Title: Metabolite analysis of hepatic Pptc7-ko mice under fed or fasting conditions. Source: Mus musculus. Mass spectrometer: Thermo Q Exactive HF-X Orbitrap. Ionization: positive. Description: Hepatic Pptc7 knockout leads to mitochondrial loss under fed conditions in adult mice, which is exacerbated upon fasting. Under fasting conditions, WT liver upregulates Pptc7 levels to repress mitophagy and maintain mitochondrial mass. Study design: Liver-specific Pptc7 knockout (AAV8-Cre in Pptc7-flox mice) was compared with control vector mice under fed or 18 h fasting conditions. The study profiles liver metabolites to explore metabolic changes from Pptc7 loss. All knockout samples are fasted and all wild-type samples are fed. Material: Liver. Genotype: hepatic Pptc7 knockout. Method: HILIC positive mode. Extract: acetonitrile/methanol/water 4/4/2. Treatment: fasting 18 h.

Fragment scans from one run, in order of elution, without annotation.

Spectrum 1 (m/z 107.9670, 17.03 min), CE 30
{"mz": 80.0499, "i": 69} | {"mz": 81.0452, "i": 100} | {"mz": 85.8939, "i": 29}

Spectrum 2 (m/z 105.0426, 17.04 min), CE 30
{"mz": 60.0815, "i": 100} | {"mz": 85.8941, "i": 93}

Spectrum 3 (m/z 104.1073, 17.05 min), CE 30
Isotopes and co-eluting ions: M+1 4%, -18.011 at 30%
{"mz": 58.0658, "i": 10} | {"mz": 60.0814, "i": 25} | {"mz": 104.1073, "i": 100}

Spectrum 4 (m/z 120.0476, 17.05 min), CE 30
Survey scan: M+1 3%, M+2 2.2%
{"mz": 78.0010, "i": 2} | {"mz": 78.9850, "i": 1} | {"mz": 92.0499, "i": 1} | {"mz": 96.0115, "i": 27} | {"mz": 96.9955, "i": 6} | {"mz": 100.0216, "i": 1} | {"mz": 102.0373, "i": 4} | {"mz": 102.0916, "i": 1} | {"mz": 110.0602, "i": 1} | {"mz": 120.0477, "i": 100}

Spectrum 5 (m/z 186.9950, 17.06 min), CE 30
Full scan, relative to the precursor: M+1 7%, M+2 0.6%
{"mz": 104.9926, "i": 100}

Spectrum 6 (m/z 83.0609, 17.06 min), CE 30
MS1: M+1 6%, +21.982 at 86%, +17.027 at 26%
{"mz": 56.0502, "i": 5} | {"mz": 83.0609, "i": 100}

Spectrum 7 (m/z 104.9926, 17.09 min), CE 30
{"mz": 55.9242, "i": 53} | {"mz": 59.0690, "i": 73} | {"mz": 59.9141, "i": 51} | {"mz": 60.0815, "i": 67} | {"mz": 61.0848, "i": 100} | {"mz": 103.0542, "i": 88}

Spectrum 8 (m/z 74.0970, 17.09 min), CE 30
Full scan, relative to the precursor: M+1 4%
{"mz": 56.0502, "i": 10} | {"mz": 57.0342, "i": 5} | {"mz": 57.0454, "i": 1} | {"mz": 74.0971, "i": 100}

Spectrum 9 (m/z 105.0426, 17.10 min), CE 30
{"mz": 53.0144, "i": 42} | {"mz": 61.0847, "i": 100} | {"mz": 63.8959, "i": 43}

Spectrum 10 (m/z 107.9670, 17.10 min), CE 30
{"mz": 80.0499, "i": 47} | {"mz": 81.0454, "i": 100} | {"mz": 85.1002, "i": 20} | {"mz": 94.0741, "i": 19}

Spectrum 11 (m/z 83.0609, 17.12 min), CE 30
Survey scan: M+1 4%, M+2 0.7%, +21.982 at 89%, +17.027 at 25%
{"mz": 55.0549, "i": 1} | {"mz": 56.0501, "i": 5} | {"mz": 83.0609, "i": 100}

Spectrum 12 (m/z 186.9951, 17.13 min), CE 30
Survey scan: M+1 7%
{"mz": 104.9926, "i": 100}
